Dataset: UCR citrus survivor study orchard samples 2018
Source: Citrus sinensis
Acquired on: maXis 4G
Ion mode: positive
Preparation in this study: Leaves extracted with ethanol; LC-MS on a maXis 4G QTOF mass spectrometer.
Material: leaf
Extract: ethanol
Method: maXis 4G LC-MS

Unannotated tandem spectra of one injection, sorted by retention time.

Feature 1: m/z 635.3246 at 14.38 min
strong (>30%): 635.327 633.157
medium (5-30%): 633.569 633.467 633.385 633.320 632.587 630.626 587.492 533.264 531.448 461.231 452.215 369.213 344.145 323.203 311.315 288.308 282.285 269.266 252.271 250.247 247.123 195.098 193.082 191.111 159.084 121.104

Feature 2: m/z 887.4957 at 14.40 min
strong (>30%): 887.494
medium (5-30%): 884.847 884.614 883.847 883.571 816.717 797.408 628.338 619.255 611.274 609.269 605.232 483.269 475.334 368.177 330.029 325.158 305.173 279.203 264.272 263.251 262.263 235.131 209.091 181.083 181.043 168.113 144.080

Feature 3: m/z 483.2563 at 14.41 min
strong (>30%): 483.256 481.254 481.211 237.110 123.040
medium (5-30%): 467.322 367.200 361.200 353.167 351.176 351.140 319.233 312.080 267.072 265.133 253.058 251.140 244.111 242.120 238.112 231.068 222.125 217.119 195.099 189.026 181.083 179.068 101.069

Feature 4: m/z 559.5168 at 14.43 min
strong (>30%): 559.516
medium (5-30%): 557.538 557.295 557.247 279.158
weak (<5%): 557.382 557.210 539.004 515.426 515.336 425.955 344.145 298.135 295.123 293.137 281.888 279.751 259.130 251.184 209.081 181.080 181.044 165.051 135.113 132.003 123.042 101.074 95.081

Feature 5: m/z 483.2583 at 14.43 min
strong (>30%): 481.245 351.177 179.106 123.040
medium (5-30%): 462.331 443.209 441.122 394.232 381.229 353.191 335.213 321.236 295.149 279.123 256.262 255.111 254.109 253.102 249.118 235.134 233.155 195.062 186.117 167.105 127.085 125.096 121.066 79.052

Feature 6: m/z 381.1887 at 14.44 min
strong (>30%): 381.186 379.175 123.043
medium (5-30%): 379.134 323.151 322.180 322.145 319.208 305.207 304.158 303.156 295.152 292.954 291.127 253.098 251.129 223.089 209.084 207.064 195.104 181.080 179.073 177.089 147.114 143.087 137.058 121.061 89.075

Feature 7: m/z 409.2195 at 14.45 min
strong (>30%): 409.216 407.198
medium (5-30%): 407.311 396.080 393.238 349.204 347.216 319.221 307.153 293.168 291.155 281.137 280.128 237.110 223.101 209.079 205.010 195.068 193.116 191.068 184.012 182.088 181.085 179.072 168.980 123.041 122.034 90.976

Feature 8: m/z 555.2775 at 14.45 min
strong (>30%): 553.289 311.142 181.084
medium (5-30%): 553.380 553.346 552.796 552.306 452.221 385.190 383.167 369.157 351.180 309.114 296.192 295.148 268.138 265.106 259.063 255.125 251.162 250.107 239.090 237.108 223.090 197.076 194.075 177.094 97.076

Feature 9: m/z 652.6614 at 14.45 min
strong (>30%): 652.666 650.633 284.300 264.267
medium (5-30%): 650.537 650.399 649.516 635.646 632.626 632.581 396.423 378.412 353.161 335.224 333.203 323.144 305.173 292.297 286.276 282.277 264.943 254.241 250.253 236.234 235.134 223.099 138.064 123.041

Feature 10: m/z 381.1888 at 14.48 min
strong (>30%): 381.190
medium (5-30%): 379.325 379.279 379.210 379.170 321.180 321.133 265.140 255.120 253.142 251.093 250.110 249.109 221.120 209.089 195.103 193.087 179.066 177.083 163.072 153.051 148.045 140.076 123.042 97.067
weak (<5%): 379.124 349.241 325.155

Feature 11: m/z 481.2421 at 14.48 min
strong (>30%): 479.253 479.226 463.272 441.115 329.737 323.143 309.176 295.157 255.123 251.135 237.108 223.063 169.129 137.058 123.042
medium (5-30%): 479.357 478.267 437.174 422.238 409.255 407.245 307.148 266.107 237.165 235.126 235.094 165.047 153.091

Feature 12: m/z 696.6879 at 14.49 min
strong (>30%): 696.695 694.679
medium (5-30%): 694.722 693.689 693.460 679.639 675.598 640.167 639.307 490.533 433.034 427.202 424.189 410.410 403.306 351.214 347.144 335.181 310.310 292.220 263.169 260.131 223.098 211.093 181.085 169.085 161.055 95.048

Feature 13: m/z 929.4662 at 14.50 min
strong (>30%): 862.481 861.478
medium (5-30%): 929.466 927.864 927.786 927.720 925.833 863.471 606.258 605.233 585.258 583.261 362.292 335.169 331.026 329.031 270.984 268.199 255.049 247.120 239.089 237.150
weak (<5%): 926.895 840.671 505.103 372.085 351.149 140.047

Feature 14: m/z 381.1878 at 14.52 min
strong (>30%): 381.187 379.214 379.169 293.168
medium (5-30%): 364.255 322.160 321.174 315.745 313.165 266.222 263.070 255.127 253.098 249.187 249.154 239.092 237.114 226.955 209.106 183.060 181.049 178.095 165.084 157.019 125.970 123.040 121.059 95.083

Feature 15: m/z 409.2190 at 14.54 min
strong (>30%): 409.222 407.212 350.206 123.046
medium (5-30%): 407.360 407.283 407.151 359.258 351.182 343.220 334.160 325.133 321.140 319.184 295.147 289.119 277.140 246.233 216.924 206.778 205.085 177.088 163.078 140.144 138.062 135.826 121.062 118.969

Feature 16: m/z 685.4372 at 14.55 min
strong (>30%): 685.439
medium (5-30%): 683.860 683.651 683.567 683.435 683.003 682.939 664.662 659.351 639.727 561.531 548.776 547.860 491.268 441.151 420.867 408.103 352.903 292.312 237.125 226.950 221.111 216.922 195.106 191.995 123.086 123.045 93.075

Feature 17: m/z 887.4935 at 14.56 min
strong (>30%): 887.499
medium (5-30%): 884.846 884.116 883.837 883.768 864.219 816.759 816.706 815.707 609.268 607.252 605.238 549.500 507.340 467.261 461.255 375.252 342.331 329.035 324.785 323.191 270.984 263.059 262.261 226.956 218.932 216.927 168.951

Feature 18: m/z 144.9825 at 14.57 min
strong (>30%): 144.982 131.962 121.966
medium (5-30%): 103.955
weak (<5%): 133.958 132.961 123.965

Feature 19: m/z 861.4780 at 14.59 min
strong (>30%): 861.478
medium (5-30%): 606.240 605.237 583.252 329.029 270.988
weak (<5%): 859.468 639.497 607.255 607.219 584.254 498.909 430.910 345.020 330.035 323.198 302.216 288.996 286.982 271.993 228.975 226.949 210.965 198.966 184.889 182.969 168.952 158.968

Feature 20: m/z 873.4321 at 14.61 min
strong (>30%): 873.432 374.989 313.274
medium (5-30%): 871.433 870.442 637.202 636.204 635.203 631.224 617.213 613.202 597.204 595.223 394.994 377.991 376.984 375.992 335.258 335.152 329.024 316.961 314.968 300.953 264.930 235.014 226.951 171.000 158.963

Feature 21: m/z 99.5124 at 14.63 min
strong (>30%): 98.007 97.010 88.004
medium (5-30%): 89.003 87.004 78.999
weak (<5%): 97.090 96.011 93.003 90.001 79.994

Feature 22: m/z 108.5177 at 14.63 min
strong (>30%): 98.013 87.004
medium (5-30%): 107.012 106.017 105.014 98.942 97.009 96.010 89.951 89.008 88.004 86.007 77.998

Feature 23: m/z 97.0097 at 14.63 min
strong (>30%): 97.009 88.004
medium (5-30%): 87.008 79.002

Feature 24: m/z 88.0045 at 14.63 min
strong (>30%): 85.006
medium (5-30%): 88.003 86.007

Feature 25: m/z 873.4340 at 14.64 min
strong (>30%): 873.431 635.203 374.993 314.967 313.274
medium (5-30%): 871.441 870.441 631.215 619.197 617.204 615.213 613.216 393.001 376.979 375.990 358.987 356.977 335.251 332.152 297.142 282.942 235.013 210.992 200.968 189.010 166.993 165.021 123.116

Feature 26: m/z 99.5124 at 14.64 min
strong (>30%): 98.007 97.010 89.003 88.004
medium (5-30%): 87.003 83.996 79.996 78.999
weak (<5%): 96.985 96.012 95.019 93.003 92.945 91.011 90.000 84.994 83.930 77.998

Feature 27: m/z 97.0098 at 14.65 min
strong (>30%): 97.011 88.006
medium (5-30%): 95.009 87.004 85.006 83.997 79.004 76.001
weak (<5%): 92.951

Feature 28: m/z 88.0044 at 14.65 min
strong (>30%): 88.004 86.008 85.008 78.000 76.001
medium (5-30%): 85.945 85.093 81.937 78.999

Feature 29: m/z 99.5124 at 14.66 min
strong (>30%): 98.008 97.010 89.002 88.004 78.999
medium (5-30%): 96.008 93.002 87.004 79.997 77.999
weak (<5%): 94.000 86.940 84.994 83.996

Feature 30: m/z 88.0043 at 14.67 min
strong (>30%): 86.007 77.998
medium (5-30%): 88.002 80.937 77.001 75.989

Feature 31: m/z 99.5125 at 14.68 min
strong (>30%): 98.007 97.010 89.003 88.005 87.004
medium (5-30%): 96.008 90.001 88.023 83.996 79.015 78.999 78.000
weak (<5%): 97.102 97.033 96.978 93.003 76.934

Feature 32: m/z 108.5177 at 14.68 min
strong (>30%): 96.008 87.004 77.999
medium (5-30%): 98.013 95.012 88.007 86.007 82.996 77.000
weak (<5%): 106.012 105.016 103.019 100.139 99.013 97.007 95.032 91.904 90.946 81.999 81.937 81.925 81.045 74.992

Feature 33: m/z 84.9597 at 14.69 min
strong (>30%): 84.959
weak (<5%): 80.998 79.997

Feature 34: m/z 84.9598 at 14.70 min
strong (>30%): 84.960
medium (5-30%): 82.161

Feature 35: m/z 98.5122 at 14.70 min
strong (>30%): 97.010 96.009 88.004 87.004 77.999
medium (5-30%): 95.078 91.108 90.956 89.000 88.022 87.123 84.994 83.997 79.001

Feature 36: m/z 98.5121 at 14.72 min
strong (>30%): 96.010 87.004
medium (5-30%): 97.010 88.005 82.996 78.999 77.999
weak (<5%): 95.015 93.998 93.002 89.003 86.005 79.998 79.017

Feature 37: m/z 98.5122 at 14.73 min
strong (>30%): 96.009 87.004
medium (5-30%): 97.009 88.004 78.000
weak (<5%): 95.037 95.009 92.031 89.999 89.003 88.027 87.026 83.997 82.995 78.999

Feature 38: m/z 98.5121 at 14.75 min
strong (>30%): 96.010 87.004
medium (5-30%): 97.009 88.004 77.999
weak (<5%): 95.006 90.013 89.000 86.006 82.997 81.996 80.997

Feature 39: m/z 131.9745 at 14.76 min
strong (>30%): 122.020 116.970 115.964 109.019 104.006 103.956 90.976 90.904 89.941 89.001 88.005 86.093 85.945 84.958 80.931 78.999
medium (5-30%): 121.964 118.946 117.990 113.959 112.952 104.071 99.003 98.000 97.967 87.100 86.948 84.046

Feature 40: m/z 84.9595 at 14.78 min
strong (>30%): 84.960

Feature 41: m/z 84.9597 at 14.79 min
strong (>30%): 84.960
medium (5-30%): 78.999 78.019

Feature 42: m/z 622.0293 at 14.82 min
strong (>30%): 622.031
medium (5-30%): 558.020 540.007 475.995
weak (<5%): 614.401 586.158 571.643 526.507 508.659 487.799 434.974 415.975 413.974 393.966 329.958 320.826 309.947 289.939 287.942 274.928 267.943 247.933 229.922 225.930 209.945 209.092 206.973 158.958

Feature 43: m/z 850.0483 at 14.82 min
strong (>30%): 807.998
medium (5-30%): 850.051 809.010 807.933 798.694 742.992 714.729 710.298 710.078 694.961 679.415 675.986 588.983 558.993 458.327 357.953 328.868 324.907 299.931 248.903 245.942 230.885 227.927 216.905 136.055 133.980 126.092 86.097

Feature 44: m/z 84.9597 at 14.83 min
strong (>30%): 84.960
medium (5-30%): 84.046
weak (<5%): 84.014

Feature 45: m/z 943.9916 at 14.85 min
strong (>30%): 943.999
medium (5-30%): 852.315 845.411 797.685 795.257 780.730 762.668 709.938 639.344 500.873 451.737 399.102 365.828 350.834 342.887 327.141 324.809 312.867 308.929 285.164 282.885 275.916 252.928 230.892 192.906 170.882 169.170 143.984

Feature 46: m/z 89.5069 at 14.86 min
strong (>30%): 87.004
medium (5-30%): 77.999
weak (<5%): 88.005 86.006 82.997

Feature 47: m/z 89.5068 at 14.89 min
strong (>30%): 87.004
medium (5-30%): 77.999
weak (<5%): 88.004 86.006 82.996 78.998

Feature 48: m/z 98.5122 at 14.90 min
strong (>30%): 96.009 87.004
medium (5-30%): 97.007 82.997 77.998
weak (<5%): 95.009 89.001 88.955 88.006 77.003 75.995

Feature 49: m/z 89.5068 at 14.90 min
strong (>30%): 87.004
medium (5-30%): 77.999
weak (<5%): 88.005 86.007 82.996

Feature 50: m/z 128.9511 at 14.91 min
strong (>30%): 128.950 84.081
medium (5-30%): 125.958 119.014 118.942 117.020 113.967 96.963 88.971
weak (<5%): 125.931 118.959 117.934 116.971 116.037 112.955 111.046 107.949 107.014 105.011 102.057 101.951 97.009 89.944 88.952 86.955 85.006 83.951 78.000

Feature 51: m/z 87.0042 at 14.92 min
strong (>30%): 87.004
medium (5-30%): 84.014 81.998 77.002
